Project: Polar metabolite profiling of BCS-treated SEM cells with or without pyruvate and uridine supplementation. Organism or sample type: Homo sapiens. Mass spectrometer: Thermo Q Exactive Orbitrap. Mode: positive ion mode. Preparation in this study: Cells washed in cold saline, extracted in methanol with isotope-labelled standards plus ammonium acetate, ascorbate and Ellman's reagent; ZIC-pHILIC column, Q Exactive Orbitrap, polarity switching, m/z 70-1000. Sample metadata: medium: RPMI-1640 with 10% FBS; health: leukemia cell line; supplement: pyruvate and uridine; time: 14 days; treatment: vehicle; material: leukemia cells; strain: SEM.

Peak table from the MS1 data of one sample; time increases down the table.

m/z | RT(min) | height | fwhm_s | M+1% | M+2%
128.070 | 9.51 | 1.1e5 | 12 | - | -
92.046 | 9.51 | 5.7e4 | 10 | - | -
267.097 | 9.53 | 5.0e5 | 10 | - | -
721.499 | 9.53 | 8.3e4 | 19 | - | -
185.128 | 9.53 | 6.2e4 | 19 | - | -
154.049 | 9.53 | 5.5e4 | 15 | - | -
153.065 | 9.53 | 5.2e4 | 10 | - | -
227.113 | 9.56 | 2.3e5 | 13 | - | -
324.091 | 9.56 | 2.0e5 | 4 | - | -
441.160 | 9.56 | 1.9e5 | 12 | - | -
247.166 | 9.56 | 1.8e5 | 157 | - | -
100.075 | 9.56 | 1.1e5 | 38 | - | -
187.180 | 9.56 | 1.0e5 | 283 | - | -
150.076 | 9.56 | 8.1e4 | 10 | - | -
222.112 | 9.56 | 8.1e4 | 13 | - | -
442.974 | 9.56 | 7.9e4 | 9 | - | -
229.081 | 9.56 | 6.5e4 | 12 | - | -
200.164 | 9.56 | 6.5e4 | 21 | - | -
193.133 | 9.56 | 4.8e4 | 9 | - | -
508.108 | 9.58 | 2.9e5 | 10 | - | -
175.071 | 9.58 | 1.1e5 | 6 | - | -
160.133 | 9.58 | 9.5e4 | 34 | - | -
145.097 | 9.58 | 9.4e4 | 10 | - | -
332.077 | 9.58 | 7.4e4 | 13 | - | -
377.048 | 9.58 | 6.7e4 | 12 | - | -
196.060 | 9.58 | 6.4e4 | 16 | - | -
386.190 | 9.58 | 6.4e4 | 12 | - | -
647.453 | 9.58 | 6.0e4 | 15 | - | -
175.089 | 9.58 | 6.0e4 | 10 | - | -
139.017 | 9.58 | 4.9e4 | 9 | - | -
252.107 | 9.61 | 5.5e5 | 10 | - | -
358.070 | 9.61 | 2.5e5 | 13 | - | -
129.138 | 9.61 | 1.3e5 | 22 | - | -
130.089 | 9.61 | 1.2e5 | 12 | - | -
79.043 | 9.61 | 1.2e5 | 13 | - | -
177.159 | 9.61 | 1.1e5 | 36 | - | -
124.039 | 9.61 | 9.8e4 | 4 | - | -
157.169 | 9.61 | 8.7e4 | 18 | - | -
167.106 | 9.61 | 8.6e4 | 25 | - | -
256.175 | 9.61 | 7.7e4 | 64 | - | -
